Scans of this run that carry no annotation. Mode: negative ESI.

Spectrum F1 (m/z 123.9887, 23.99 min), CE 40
79.065,100;
67.963,99;
110.123,97;
51.362,94;
61.670,91;
83.190,91

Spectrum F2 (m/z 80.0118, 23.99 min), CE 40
61.988,100;
56.508,51;
71.978,40;
55.214,39

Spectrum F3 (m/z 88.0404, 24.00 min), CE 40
88.041,100;
77.876,43;
74.010,40

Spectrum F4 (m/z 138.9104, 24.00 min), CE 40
115.921,100;
138.911,62;
109.025,25

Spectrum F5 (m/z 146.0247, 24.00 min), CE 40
146.025,100;
119.883,30;
66.359,29;
76.816,29;
60.472,26;
54.385,25

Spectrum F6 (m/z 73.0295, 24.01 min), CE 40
73.030,100

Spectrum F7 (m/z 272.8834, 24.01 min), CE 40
116.929,100;
272.884,34;
61.988,16

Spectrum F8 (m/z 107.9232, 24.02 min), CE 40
99.926,100;
90.923,21;
73.770,16

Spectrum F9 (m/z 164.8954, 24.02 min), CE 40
164.896,100;
149.010,82;
121.030,37;
74.991,7;
147.893,6;
150.032,5;
91.022,4;
136.053,3

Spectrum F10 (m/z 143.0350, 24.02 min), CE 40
80.953,100;
93.972,90

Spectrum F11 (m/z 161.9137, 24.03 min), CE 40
115.921,100;
161.914,15

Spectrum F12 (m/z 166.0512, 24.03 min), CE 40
166.054,100;
79.957,61;
80.965,4

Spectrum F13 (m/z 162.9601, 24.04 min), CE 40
116.921,100;
145.891,49;
133.066,48;
56.996,44;
122.968,30;
147.082,23;
61.988,16;
101.025,14;
89.043,14;
135.044,11

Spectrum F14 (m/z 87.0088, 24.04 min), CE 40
87.008,100;
79.629,92;
77.131,75;
50.535,73;
62.714,73;
74.567,71

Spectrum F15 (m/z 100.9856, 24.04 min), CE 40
56.996,100;
50.987,58

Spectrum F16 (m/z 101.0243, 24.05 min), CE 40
56.996,100;
54.649,41;
71.533,40

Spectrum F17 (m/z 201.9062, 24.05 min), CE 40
116.929,100;
99.926,4

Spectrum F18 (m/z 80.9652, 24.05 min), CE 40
80.965,100;
78.959,6

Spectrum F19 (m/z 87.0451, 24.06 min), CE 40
87.045,100;
78.959,7;
79.298,4

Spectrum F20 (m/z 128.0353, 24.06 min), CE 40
128.036,100;
90.479,39;
57.568,36;
65.266,34;
61.450,33;
63.953,32;
65.738,29

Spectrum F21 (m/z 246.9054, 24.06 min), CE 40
246.906,100;
126.158,5;
150.940,5

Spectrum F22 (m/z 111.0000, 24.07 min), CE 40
111.000,100;
65.999,60;
50.077,17;
92.976,17;
72.973,16

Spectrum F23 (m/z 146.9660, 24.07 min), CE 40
61.988,100;
110.697,10;
70.744,10;
113.412,9;
118.667,9;
119.441,9;
50.682,8

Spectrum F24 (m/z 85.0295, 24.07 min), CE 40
85.029,100;
63.138,14;
50.785,12;
53.180,12

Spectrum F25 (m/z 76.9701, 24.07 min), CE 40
76.970,100;
59.967,2;
59.985,1

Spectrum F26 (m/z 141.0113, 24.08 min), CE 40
141.011,100;
121.319,52;
98.903,51;
57.539,43;
131.122,39

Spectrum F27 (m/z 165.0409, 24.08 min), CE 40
149.009,100;
121.030,36;
165.041,18;
74.991,12;
91.022,6;
147.893,6;
135.047,4;
150.032,4;
136.053,4

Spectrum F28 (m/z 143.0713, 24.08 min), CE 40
92.725,100;
52.289,93

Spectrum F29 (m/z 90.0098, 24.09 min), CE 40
90.010,100;
62.724,1;
53.866,1

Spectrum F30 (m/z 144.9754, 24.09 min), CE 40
125.877,100;
68.248,80;
113.706,73;
87.725,70;
135.779,68

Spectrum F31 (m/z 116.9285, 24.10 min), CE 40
100.926,100;
61.716,5

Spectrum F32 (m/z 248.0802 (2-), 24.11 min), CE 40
248.081,100;
184.002,96;
61.988,15;
184.504,12;
176.995,7;
315.439,6;
349.783,6;
56.473,5;
102.276,5;
183.571,5

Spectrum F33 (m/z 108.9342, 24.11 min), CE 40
90.923,100;
59.688,24

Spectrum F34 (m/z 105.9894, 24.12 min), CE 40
59.996,100;
78.959,58;
78.237,18;
73.204,17;
91.325,16;
104.157,16;
70.241,15;
55.617,14;
61.136,13

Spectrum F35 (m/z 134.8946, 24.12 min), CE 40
134.895,100;
99.926,6;
93.034,6;
90.923,5;
110.935,4;
57.997,4

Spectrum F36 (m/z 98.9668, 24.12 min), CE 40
73.956,100;
79.964,82

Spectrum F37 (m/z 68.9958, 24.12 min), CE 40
68.996,100;
63.534,7;
66.308,6

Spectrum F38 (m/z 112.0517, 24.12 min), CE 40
112.052,100;
63.867,19;
56.545,17

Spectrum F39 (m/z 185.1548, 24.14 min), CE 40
185.155,100;
141.093,5

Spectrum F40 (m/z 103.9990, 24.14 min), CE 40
66.303,100;
57.831,90

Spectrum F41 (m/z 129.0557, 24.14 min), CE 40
62.942,100;
88.579,95;
59.290,90;
77.489,82

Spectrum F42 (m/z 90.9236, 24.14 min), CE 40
74.991,100;
90.924,14;
59.967,7

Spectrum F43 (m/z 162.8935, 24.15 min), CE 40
162.894,100;
116.921,14;
145.891,6;
133.066,6;
122.968,6;
56.995,5;
147.082,3;
61.988,2;
89.043,2;
140.978,1

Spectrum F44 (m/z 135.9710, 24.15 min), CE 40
135.971,100;
80.965,17;
79.196,14;
63.836,13

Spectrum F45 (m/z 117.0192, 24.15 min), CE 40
99.926,100

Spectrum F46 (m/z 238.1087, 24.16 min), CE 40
159.895,100;
116.928,90;
219.862,75;
96.984,67;
194.138,60;
89.898,57;
94.066,55;
119.004,49;
136.086,46

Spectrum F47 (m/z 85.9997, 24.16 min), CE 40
86.000,100;
68.373,5;
64.953,5

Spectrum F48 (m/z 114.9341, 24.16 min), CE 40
114.934,100;
97.931,34;
93.534,2;
55.451,2;
64.819,2

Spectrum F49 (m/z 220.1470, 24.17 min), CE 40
220.148,100;
205.124,27;
148.053,8;
106.999,2;
55.047,1

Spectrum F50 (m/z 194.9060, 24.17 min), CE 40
181.002,100;
177.895,66;
135.009,26;
153.020,9;
178.903,7;
125.024,7;
107.014,6;
117.928,6

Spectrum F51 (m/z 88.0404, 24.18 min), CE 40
88.040,100;
60.437,90;
63.766,83;
55.349,81;
54.164,75

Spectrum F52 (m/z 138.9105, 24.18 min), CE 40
115.920,100;
138.910,52;
109.026,15;
67.048,13

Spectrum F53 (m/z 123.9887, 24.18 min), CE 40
114.856,100;
71.296,91;
54.961,90;
74.176,81

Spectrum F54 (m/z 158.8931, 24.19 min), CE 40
158.893,100;
115.076,10;
113.098,4;
78.959,3;
97.066,3;
141.890,3;
129.055,3

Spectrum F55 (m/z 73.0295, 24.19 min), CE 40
73.029,100;
64.359,2

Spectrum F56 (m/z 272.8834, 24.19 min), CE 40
116.929,100;
272.883,32;
61.988,13

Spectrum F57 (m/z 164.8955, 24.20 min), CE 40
164.896,100;
149.010,77;
121.030,33;
74.991,8;
136.053,5;
147.893,5;
150.032,5;
91.022,4

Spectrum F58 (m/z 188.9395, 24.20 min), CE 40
188.940,100;
56.996,66;
59.985,16;
64.887,10;
177.869,10

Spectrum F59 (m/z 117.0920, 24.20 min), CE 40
99.926,100

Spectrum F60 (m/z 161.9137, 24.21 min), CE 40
115.921,100;
161.914,17

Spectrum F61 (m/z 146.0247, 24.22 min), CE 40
146.025,100;
118.239,37;
55.738,34

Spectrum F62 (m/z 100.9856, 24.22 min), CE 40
56.996,100

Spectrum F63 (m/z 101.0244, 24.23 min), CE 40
56.996,100;
55.077,63

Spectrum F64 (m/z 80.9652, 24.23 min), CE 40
80.965,100;
78.959,7;
55.083,4

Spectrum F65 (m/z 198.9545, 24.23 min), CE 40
198.955,100;
93.034,40;
106.918,25;
180.944,24;
61.988,12;
124.882,11

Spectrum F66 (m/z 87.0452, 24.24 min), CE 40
87.045,100;
51.715,4;
50.574,3;
59.486,3

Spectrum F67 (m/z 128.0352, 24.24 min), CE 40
128.035,100;
98.459,46;
114.119,43;
62.128,43;
66.736,41

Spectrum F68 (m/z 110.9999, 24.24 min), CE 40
111.000,100;
65.999,47

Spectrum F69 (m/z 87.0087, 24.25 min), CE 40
78.959,100;
80.925,85;
62.646,84;
52.839,79

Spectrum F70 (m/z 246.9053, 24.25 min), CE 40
246.906,100;
61.964,6;
50.072,6;
209.030,5;
113.946,5;
187.779,5;
126.907,5;
115.068,5

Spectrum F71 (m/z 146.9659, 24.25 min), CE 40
61.988,100;
63.673,13;
143.570,12

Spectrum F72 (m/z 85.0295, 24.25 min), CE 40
85.029,100;
55.646,12

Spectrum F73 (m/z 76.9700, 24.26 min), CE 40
76.970,100;
59.967,3;
59.985,1

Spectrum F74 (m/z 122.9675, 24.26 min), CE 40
78.959,100;
71.889,35

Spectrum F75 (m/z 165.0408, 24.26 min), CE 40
149.010,100;
121.029,40;
165.041,19;
147.893,8;
74.991,7

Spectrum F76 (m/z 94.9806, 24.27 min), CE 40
77.970,100

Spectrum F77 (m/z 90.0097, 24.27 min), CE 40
90.010,100;
68.504,1;
83.758,1;
88.470,1;
63.196,1

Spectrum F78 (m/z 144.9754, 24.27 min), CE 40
77.221,100;
65.627,99;
86.776,92

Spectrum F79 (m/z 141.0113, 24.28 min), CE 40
141.011,100;
103.862,55;
75.870,55;
57.884,49;
69.273,49;
112.331,48

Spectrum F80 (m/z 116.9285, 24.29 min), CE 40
100.926,100

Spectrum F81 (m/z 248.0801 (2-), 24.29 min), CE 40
184.002,100;
248.081,98;
61.988,16;
184.506,13;
230.076,7;
79.957,7;
358.669,6;
149.436,6;
57.396,6;
138.164,6

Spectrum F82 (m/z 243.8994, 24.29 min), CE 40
61.988,100;
243.899,34;
197.906,22;
138.020,15;
93.035,11;
140.070,7;
52.059,7

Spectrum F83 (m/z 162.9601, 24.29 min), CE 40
116.921,100;
133.066,66;
56.996,51;
122.968,44;
145.890,43;
140.978,19;
61.988,12;
147.031,10;
89.044,10;
101.024,10

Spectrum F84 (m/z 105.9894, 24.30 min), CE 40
59.996,100;
78.959,50;
99.816,15;
90.391,13;
62.384,13;
66.192,13

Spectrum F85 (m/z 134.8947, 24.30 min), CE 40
134.895,100;
90.923,7;
99.926,6;
121.855,5;
129.937,4

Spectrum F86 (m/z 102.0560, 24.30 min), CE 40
102.056,100;
61.988,80;
73.029,59;
92.053,49;
73.060,46

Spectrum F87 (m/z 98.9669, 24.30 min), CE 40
51.446,100;
87.087,93;
70.664,91;
91.815,91

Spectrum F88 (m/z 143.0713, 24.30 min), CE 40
66.768,100;
114.583,81;
63.333,76

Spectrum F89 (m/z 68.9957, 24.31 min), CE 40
68.996,100;
58.488,6

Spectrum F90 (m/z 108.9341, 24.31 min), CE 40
90.924,100;
73.846,26;
83.311,25;
74.892,23

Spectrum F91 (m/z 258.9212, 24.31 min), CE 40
258.921,100;
214.915,75;
240.911,56;
126.017,14;
61.047,14;
60.009,11

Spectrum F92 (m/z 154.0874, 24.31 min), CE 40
154.087,100;
127.026,96;
85.004,63;
88.000,19;
61.988,10;
66.035,7;
66.010,5;
102.031,5;
65.999,4

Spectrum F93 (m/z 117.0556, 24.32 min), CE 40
99.926,100

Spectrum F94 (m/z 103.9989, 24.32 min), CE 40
88.274,100;
74.571,97;
71.506,91;
91.865,85

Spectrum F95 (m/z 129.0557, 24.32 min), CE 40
69.468,100;
127.332,99;
63.981,93;
88.311,92;
50.175,81

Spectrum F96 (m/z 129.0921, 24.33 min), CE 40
129.092,100;
74.932,19

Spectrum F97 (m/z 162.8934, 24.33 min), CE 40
162.894,100;
116.921,13;
133.066,10;
56.995,7;
145.890,7;
122.968,6;
89.043,3;
61.988,2;
140.978,2;
147.082,2

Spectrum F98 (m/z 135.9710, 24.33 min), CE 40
135.971,100;
109.942,32

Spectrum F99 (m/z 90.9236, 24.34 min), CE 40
74.991,100;
90.924,12;
59.967,6

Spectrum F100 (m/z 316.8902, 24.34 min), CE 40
116.929,100;
194.906,19;
176.895,12;
304.250,7;
194.925,6;
142.925,6;
65.016,6;
164.870,5

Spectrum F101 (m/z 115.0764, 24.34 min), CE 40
99.926,100;
94.414,7;
89.315,6;
67.954,6;
84.509,6;
104.595,6;
101.569,6

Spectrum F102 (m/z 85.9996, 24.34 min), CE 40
86.000,100;
66.644,6;
65.971,5;
61.596,5;
76.964,5

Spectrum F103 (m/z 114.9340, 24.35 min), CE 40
114.934,100;
97.931,36;
69.410,3;
58.683,3

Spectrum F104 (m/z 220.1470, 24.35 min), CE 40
220.147,100;
205.124,27;
148.053,7;
55.044,1;
55.047,1

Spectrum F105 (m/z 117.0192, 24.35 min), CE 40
99.926,100

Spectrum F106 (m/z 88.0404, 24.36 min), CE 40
88.041,100;
60.099,85;
68.076,83;
50.411,81;
80.458,78

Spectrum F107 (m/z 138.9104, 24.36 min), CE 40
115.921,100;
138.910,45;
109.025,15

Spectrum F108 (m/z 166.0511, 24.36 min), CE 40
166.054,100;
79.957,60;
80.965,4

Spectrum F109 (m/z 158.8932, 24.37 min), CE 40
158.893,100;
115.076,9;
141.891,7;
97.066,7;
113.097,5;
99.009,4;
78.878,3;
78.959,3;
76.073,3

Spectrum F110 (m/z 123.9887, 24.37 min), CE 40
100.976,100;
67.962,91;
52.073,87

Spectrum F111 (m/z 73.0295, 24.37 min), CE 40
73.029,100;
58.073,2

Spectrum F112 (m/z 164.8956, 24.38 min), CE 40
164.896,100;
149.010,73;
121.029,37;
147.893,6;
74.991,6;
91.022,5;
136.054,4

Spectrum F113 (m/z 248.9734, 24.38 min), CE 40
248.973,100;
93.035,32;
137.024,31;
185.002,9;
109.995,8;
154.839,7;
184.000,7;
161.060,7

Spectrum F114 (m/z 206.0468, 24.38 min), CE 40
166.054,100;
79.957,16;
125.929,8;
196.895,7;
78.959,6;
130.897,5;
189.868,5;
162.003,5

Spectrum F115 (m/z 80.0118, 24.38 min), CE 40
61.988,100;
54.051,39

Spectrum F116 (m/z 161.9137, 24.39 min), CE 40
115.921,100;
161.913,18

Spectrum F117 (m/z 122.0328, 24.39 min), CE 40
85.160,100;
51.336,94;
108.522,93;
53.013,92

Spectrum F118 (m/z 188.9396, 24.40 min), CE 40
188.940,100;
56.996,89;
59.985,25;
108.031,12;
80.898,11

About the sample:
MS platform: Thermo Q Exactive HF-X Orbitrap
Study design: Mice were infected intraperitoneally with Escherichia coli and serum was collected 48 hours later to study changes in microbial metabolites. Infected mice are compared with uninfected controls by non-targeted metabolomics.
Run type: pooled QC
Method: negative ion data-dependent MS/MS
Sample: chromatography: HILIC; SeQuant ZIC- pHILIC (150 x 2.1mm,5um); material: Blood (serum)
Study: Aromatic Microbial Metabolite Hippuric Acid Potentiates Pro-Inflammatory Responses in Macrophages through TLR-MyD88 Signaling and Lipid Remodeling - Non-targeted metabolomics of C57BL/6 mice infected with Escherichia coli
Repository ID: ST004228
